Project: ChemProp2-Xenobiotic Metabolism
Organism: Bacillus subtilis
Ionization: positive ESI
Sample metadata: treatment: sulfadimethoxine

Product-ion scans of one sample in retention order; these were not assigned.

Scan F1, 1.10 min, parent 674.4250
74.0971 100
183.1625 70
147.1857 13
185.1594 12
303.3311 9
341.1355 3
541.6147 3
104.8518 3
203.1901 2

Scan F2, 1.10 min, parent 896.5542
183.1625 100
74.0971 100
185.1594 59
403.2926 27
147.1861 19
405.2905 16
401.2930 11
294.2250 9
292.2278 6
184.1659 4
296.2206 3
220.2415 3
699.6089 3
641.8170 3

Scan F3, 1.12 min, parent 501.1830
473.1876 100
323.0719 65
179.1181 18
70.0658 16
295.0779 12
277.0661 8
293.0607 7
217.9719 7
455.1816 6
224.0027 6
374.1168 5
346.1237 5
137.0709 5
501.1811 5

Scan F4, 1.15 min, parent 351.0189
333.0531 100
351.0193 68
261.9802 12
107.0496 12
209.0009 11
315.0424 5
70.0658 3
227.0118 3
243.9700 2
305.0575 2

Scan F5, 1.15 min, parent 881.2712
333.0533 100
361.0186 69
359.0717 32
341.0611 14
359.0244 13
360.0280 13
334.0563 12
575.1552 10
360.0704 6
107.0496 5
315.0443 4
317.0593 4
505.9905 4
106.9021 3

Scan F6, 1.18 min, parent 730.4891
74.0971 100
183.1624 88
185.1594 17
147.1857 13
292.2283 5
294.2253 2
401.2930 2
403.2905 2

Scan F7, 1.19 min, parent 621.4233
74.0971 100
183.1624 58
185.1595 15
147.1857 10

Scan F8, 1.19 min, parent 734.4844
74.0971 100
183.1624 50
185.1594 45
147.1857 13
294.2256 4
184.1653 3
75.1003 3

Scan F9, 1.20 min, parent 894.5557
183.1625 100
74.0971 85
185.1593 31
403.2911 25
401.2940 17
147.1856 16
292.2292 7
405.2891 5
294.2257 4
184.1658 3
402.2939 2

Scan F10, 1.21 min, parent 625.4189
74.0971 100
185.1594 35
183.1624 26
147.1855 10
220.0680 5
75.1001 3
184.1657 2
303.3346 2

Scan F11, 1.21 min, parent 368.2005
74.0971 100
201.1027 29
202.1058 29
231.1134 23
57.0706 9
303.3312 7
189.0658 5
147.0583 3
124.9185 3
64.0932 3

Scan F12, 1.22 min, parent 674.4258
74.0971 100
183.1625 88
185.1592 19
147.1858 12
303.3224 6
292.2290 4
356.3847 3
513.2651 3
223.9437 3
353.3837 3
184.0357 3

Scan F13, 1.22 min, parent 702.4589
74.0971 100
183.1626 86
185.1590 23
147.1859 22
303.3337 10
574.9843 4

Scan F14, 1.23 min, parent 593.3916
74.0971 100
183.1625 56
303.3297 20
147.1856 10
185.1605 10
57.0706 5
159.9950 5
443.3336 5
69.0587 5

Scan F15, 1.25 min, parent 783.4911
183.1624 100
74.0971 94
219.1825 19
147.1854 16
185.1592 14
401.2968 8
292.2263 7
403.2914 7
654.7506 5
111.1449 5
303.3282 5
584.7599 4
331.1566 4
70.0020 4

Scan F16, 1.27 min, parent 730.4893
74.0971 100
183.1624 89
185.1594 17
147.1858 13
292.2281 5
401.2943 2
217.2467 2
403.2914 2
294.2250 2

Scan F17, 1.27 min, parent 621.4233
74.0971 100
183.1624 49
185.1594 12
147.1857 9

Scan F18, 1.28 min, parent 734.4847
74.0971 100
183.1624 57
185.1594 51
147.1858 15
294.2248 4
184.1659 4
405.2877 3
403.2907 2
75.1003 2

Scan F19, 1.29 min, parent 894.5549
183.1625 100
74.0971 79
185.1593 32
403.2910 25
147.1857 15
401.2941 15
292.2279 5
294.2252 4
405.2857 4
225.2282 2

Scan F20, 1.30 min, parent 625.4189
74.0971 100
185.1594 35
183.1626 24
147.1857 9
221.8582 4
75.1003 3

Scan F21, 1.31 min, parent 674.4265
74.0971 100
183.1624 84
185.1595 15
147.1855 14
303.3316 7
292.2285 5
448.1733 3
407.4762 3
54.9684 2
59.9637 2

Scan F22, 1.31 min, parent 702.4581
74.0971 100
183.1627 82
185.1593 19
147.1850 13
220.9487 10
292.2280 4
576.7779 4
167.1234 3
514.2031 3
155.1300 3

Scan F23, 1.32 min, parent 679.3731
132.0552 100
74.0971 69
183.1619 24
205.1440 19
241.1210 18
134.0525 17
96.0788 10
243.1183 8
350.1873 8
352.1835 6
185.1590 6
147.1853 4
498.7397 3
207.1403 3

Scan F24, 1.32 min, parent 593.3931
74.0971 100
183.1626 47
185.1594 14
147.1858 9
325.1892 3
101.8586 3

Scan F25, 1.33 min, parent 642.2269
74.0970 100
303.3289 9
75.1002 8
396.9126 5
575.4667 5
208.8518 5
571.6562 5
87.0960 5

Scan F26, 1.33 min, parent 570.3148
132.0553 100
74.0972 71
134.0524 21
183.1626 13
205.1436 12
96.0790 11
241.1212 9
240.9948 5
327.7149 5
72.8850 5
151.8714 5

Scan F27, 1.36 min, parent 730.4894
74.0971 100
183.1624 88
185.1594 16
147.1857 15
292.2283 5
403.2916 2

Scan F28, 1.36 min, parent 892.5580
183.1624 100
74.0971 77
401.2939 25
185.1591 14
147.1855 14
403.2911 13
292.2292 8
294.2238 3

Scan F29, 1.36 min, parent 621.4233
74.0971 100
183.1625 52
185.1596 12
147.1857 10

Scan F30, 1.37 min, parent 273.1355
228.1133 100
273.1347 89
195.0919 53
255.1129 36
185.1074 21
174.0669 5
121.0649 3

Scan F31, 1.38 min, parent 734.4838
74.0971 100
183.1625 52
185.1593 49
147.1857 12
294.2255 4
184.1645 3
221.0709 3
75.1002 3
405.2870 2
292.2283 2

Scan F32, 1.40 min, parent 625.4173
74.0971 100
185.1595 34
183.1623 28
147.1856 10
75.1002 3
184.1654 2

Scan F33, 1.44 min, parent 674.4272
74.0971 100
183.1624 72
185.1592 16
147.1859 13
149.0683 2
82.0658 2
81.0151 2
54.9317 2

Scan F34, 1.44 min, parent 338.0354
315.0194 100
297.0090 22
205.0974 16
271.0733 6
315.0615 5
338.0334 4
177.1027 3
297.0486 3
190.0686 3
190.1099 3
314.9763 2
269.0579 2
153.0658 2

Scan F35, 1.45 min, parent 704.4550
74.0971 100
183.1625 66
185.1589 29
147.1853 14
107.1271 4

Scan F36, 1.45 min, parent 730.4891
74.0971 100
183.1624 85
185.1594 15
147.1857 13
292.2284 4
401.2931 2
294.2262 2

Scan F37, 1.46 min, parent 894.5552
183.1624 100
74.0971 81
185.1595 33
403.2908 22
147.1857 20
401.2930 14
292.2274 6
294.2249 4
405.2892 3
184.1652 3

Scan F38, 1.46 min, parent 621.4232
74.0971 100
183.1624 52
185.1593 12
147.1857 9

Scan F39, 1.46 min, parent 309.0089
291.0427 100
181.0761 33
309.0086 19
74.0972 11
235.9650 7
220.9419 4
91.0548 4
198.1023 4
273.0333 4
84.0449 4
219.1366 4
230.0261 3
159.9694 3
72.9379 3

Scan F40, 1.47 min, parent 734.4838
74.0971 100
183.1624 50
185.1593 47
147.1856 13
184.1654 4
294.2230 3
405.2889 2
220.9411 2

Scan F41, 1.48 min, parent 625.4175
74.0970 100
185.1593 36
183.1621 23
147.1853 9
75.1003 3
303.3399 2

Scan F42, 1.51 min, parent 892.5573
183.1624 100
74.0971 65
401.2936 23
403.2917 16
147.1858 14
185.1594 12
292.2276 8
224.7447 3
294.2250 3

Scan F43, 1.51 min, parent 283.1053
283.1041 100
105.0700 13
268.9771 12
224.1083 11
174.9799 10
255.0425 9
136.0759 9
120.0809 9
107.0495 8
160.0757 7
70.0658 7
265.7765 6
186.0735 6
136.0367 5

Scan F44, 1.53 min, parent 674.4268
74.0971 100
183.1624 86
185.1596 18
147.1857 16
292.2276 4
471.9093 2
349.9356 2
408.0495 2
151.9482 2
224.8685 2
180.7795 2
466.4571 2

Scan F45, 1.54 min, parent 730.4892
74.0971 100
183.1624 87
185.1594 17
147.1856 14
292.2284 4
520.1869 4
211.1442 2
403.2910 2
401.2926 2

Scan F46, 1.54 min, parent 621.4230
74.0971 100
183.1624 51
185.1594 12
147.1857 9

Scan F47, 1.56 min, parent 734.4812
74.0971 100
183.1624 54
185.1593 50
147.1857 14
294.2256 4
184.1663 4
75.1004 2

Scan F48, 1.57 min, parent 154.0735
154.0741 100
70.0658 80
112.0270 11
131.9745 8
126.0793 7
113.9640 6
72.9378 5
112.0592 5
137.0712 4
98.0479 4
111.0556 3
136.0763 2
71.9410 2
57.0217 2

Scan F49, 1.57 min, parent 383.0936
201.1023 100
319.0505 94
217.1337 29
301.0387 16
161.0704 9
258.0329 8
205.9661 7
70.0656 7
147.0555 6
276.0445 5
283.0752 4
187.9553 4
319.0930 4
221.8071 4

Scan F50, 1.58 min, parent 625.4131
74.0970 100
185.1593 39
183.1622 24
147.1852 8
75.1004 3
57.0707 2

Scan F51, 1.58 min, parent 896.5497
74.0970 100
183.1624 90
185.1595 54
403.2915 28
147.1852 19
405.2874 11
294.2250 8
401.2939 7
184.1666 5
292.2272 5
80.9486 4
852.5436 3
613.4112 3
99.1233 2

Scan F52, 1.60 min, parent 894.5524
183.1623 100
74.0971 86
185.1592 31
403.2905 22
147.1857 17
401.2943 16
217.8038 9
292.2282 7
294.2246 5
184.1658 3
405.2901 3
183.1890 2

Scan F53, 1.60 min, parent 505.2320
313.1070 100
84.9603 61
331.1177 42
285.1122 20
303.1225 18
102.9705 10
295.0969 5
336.1218 5

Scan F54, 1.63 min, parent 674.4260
74.0971 100
183.1625 75
185.1591 15
147.1858 14
303.3460 6
57.0707 5
303.3119 4
226.0122 3
236.8273 3
120.1546 3
268.2219 3

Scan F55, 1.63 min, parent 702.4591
74.0971 100
183.1625 90
185.1590 16
147.1854 11
573.4674 4
153.1579 4
97.9386 3

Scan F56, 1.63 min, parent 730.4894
74.0971 100
183.1624 88
185.1593 16
147.1857 14
292.2280 5
401.2942 2
294.2252 2

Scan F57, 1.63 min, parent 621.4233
74.0971 100
183.1624 52
185.1593 14
147.1856 10

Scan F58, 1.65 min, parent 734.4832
74.0970 100
183.1623 52
185.1592 47
147.1855 13
218.0076 4
294.2257 4
184.1670 3
75.1004 2
405.2882 2

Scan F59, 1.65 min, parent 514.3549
74.0970 100
322.0507 33
321.0478 29
185.1595 16
183.1626 14
147.1857 7
269.0437 6
303.0373 5
260.0322 4
304.0408 4
189.9535 3
340.0627 3
278.0428 3
280.1608 3

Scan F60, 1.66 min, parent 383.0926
319.0505 100
301.0403 17
201.1024 16
251.0936 6
342.0659 6
205.9664 6
258.0339 6
273.0450 6
283.0729 5
187.9554 4
70.0657 4
276.0453 4
337.0594 4
223.2846 3

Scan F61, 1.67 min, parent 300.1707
259.1076 100
241.0971 16
300.1705 13
130.0653 3

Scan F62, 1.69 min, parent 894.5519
183.1622 100
74.0970 86
185.1593 34
147.1857 20
403.2914 20
401.2935 15
292.2275 5
294.2252 5
405.2870 3
184.1662 2

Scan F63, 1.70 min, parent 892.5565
183.1623 100
74.0970 70
401.2938 22
217.2417 16
403.2905 15
185.1593 14
147.1859 13
292.2289 8
303.3293 4
294.2277 2

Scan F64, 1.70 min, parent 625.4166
74.0970 100
185.1593 35
183.1622 26
147.1852 8

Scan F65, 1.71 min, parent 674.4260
74.0971 100
183.1625 82
185.1597 15
147.1856 10
524.1101 4
280.2130 4
117.1590 3
88.0335 3

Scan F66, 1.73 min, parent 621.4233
74.0970 100
183.1623 52
185.1592 12
147.1856 9

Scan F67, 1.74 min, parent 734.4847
74.0971 100
183.1624 54
185.1593 51
147.1857 15
294.2242 3
184.1652 3
75.1004 3
186.1626 2

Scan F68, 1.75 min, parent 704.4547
74.0970 100
183.1625 76
185.1595 31
147.1855 14
56.9644 7
294.2265 6
149.1755 5
149.9685 5
180.9809 5

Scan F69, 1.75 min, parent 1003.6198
183.1624 100
74.0970 75
185.1586 30
403.2919 29
401.2942 27
147.1861 17
405.2926 9
276.0996 5
83.9022 5
643.4083 5
292.2267 5

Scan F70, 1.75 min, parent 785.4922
74.0970 100
183.1625 73
185.1597 28
147.1852 17
303.3254 12
403.2913 10
753.9955 5

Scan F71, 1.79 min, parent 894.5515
183.1624 100
74.0970 77
185.1594 33
403.2916 20
147.1857 18
401.2936 16
292.2287 7
294.2239 5
405.2875 4
184.1656 3

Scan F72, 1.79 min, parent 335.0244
317.0581 100
335.0242 65
261.9801 14
271.0529 5
299.0475 5
243.9695 3
70.0658 2
293.9698 2

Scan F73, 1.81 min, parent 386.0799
317.0581 100
345.0562 13
301.0616 12
222.1872 11
267.0074 8
299.0457 8
70.0658 7
376.0681 6
222.2095 5
74.0971 5
180.1271 5
243.1128 5

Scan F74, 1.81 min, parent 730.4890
74.0971 100
183.1623 90
185.1594 17
147.1857 14
292.2281 5
401.2961 2
294.2245 2
403.2905 2

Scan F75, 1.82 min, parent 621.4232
74.0970 100
183.1623 52
185.1592 12
147.1857 9

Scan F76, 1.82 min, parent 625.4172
74.0970 100
185.1593 38
183.1623 28
147.1858 10
75.1003 3
184.1652 2

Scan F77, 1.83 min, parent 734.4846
74.0971 100
183.1624 51
185.1594 46
147.1856 12
294.2263 3
75.1004 3
220.7713 3
184.1663 3

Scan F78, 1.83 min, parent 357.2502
74.0971 100
70.0658 15
57.0707 11
303.3386 2

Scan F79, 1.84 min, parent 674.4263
74.0971 100
183.1624 89
185.1593 16
147.1855 14
292.2281 3
265.0456 3
301.8708 2
369.2379 2
480.0934 2
106.0890 2
294.7096 2
89.9237 2
509.5489 2

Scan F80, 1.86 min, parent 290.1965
74.0971 100
272.1474 36
254.1373 13
178.1052 8
57.0706 8
245.1286 7
177.1028 6
120.0447 5
160.0956 4
216.1216 4
200.0713 3
137.0718 3
70.0657 3
118.9501 2

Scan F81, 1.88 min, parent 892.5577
183.1624 100
74.0971 64
401.2943 25
147.1857 17
403.2926 15
185.1594 14
292.2295 8
294.2240 3

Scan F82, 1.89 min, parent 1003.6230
183.1625 100
74.0971 64
403.2912 34
185.1589 30
401.2937 27
147.1854 15
405.2881 5
294.2250 5
134.9337 4
536.9490 4
315.3646 4

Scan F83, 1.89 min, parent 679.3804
132.0551 100
74.0970 68
134.0523 20
183.1619 20
205.1442 17
241.1201 15
96.0788 9
352.1856 7
185.1589 7
243.1185 6
147.1854 6
350.1866 5
184.1658 4
207.1401 3

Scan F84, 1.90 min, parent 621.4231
74.0971 100
183.1624 56
185.1593 15
147.1857 10

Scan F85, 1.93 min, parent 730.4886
74.0971 100
183.1623 87
185.1593 17
147.1856 13
292.2282 5
401.2940 2
403.2910 2

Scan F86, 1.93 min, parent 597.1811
343.0768 100
353.0612 16
569.1880 13
371.0710 6
325.0674 3
74.0972 2

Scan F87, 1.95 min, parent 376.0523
317.0584 100
335.0244 80
261.9804 10
74.0971 7
70.0660 6
86.0971 5
317.1006 4
353.0417 4
120.0811 4
183.2007 4
289.9978 4
348.0672 4
78.0663 3
137.9577 3

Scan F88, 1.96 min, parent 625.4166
74.0971 100
185.1593 36
183.1627 25
147.1858 10
75.1002 2

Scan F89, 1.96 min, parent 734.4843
74.0971 100
183.1624 53
185.1594 47
147.1858 14
294.2246 3
184.1657 3
75.1005 3

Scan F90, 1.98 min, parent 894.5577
183.1623 100
74.0971 86
185.1595 34
403.2907 24
147.1856 20
401.2942 15
292.2277 6
294.2256 5
405.2877 5
89.0601 3
184.1655 3

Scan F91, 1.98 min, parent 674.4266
74.0971 100
183.1623 76
185.1593 15
147.1859 14
303.3184 7
292.2251 5
592.9860 4
133.0858 3
294.2260 3
51.9742 3
402.6875 3
125.1378 3
335.2967 3
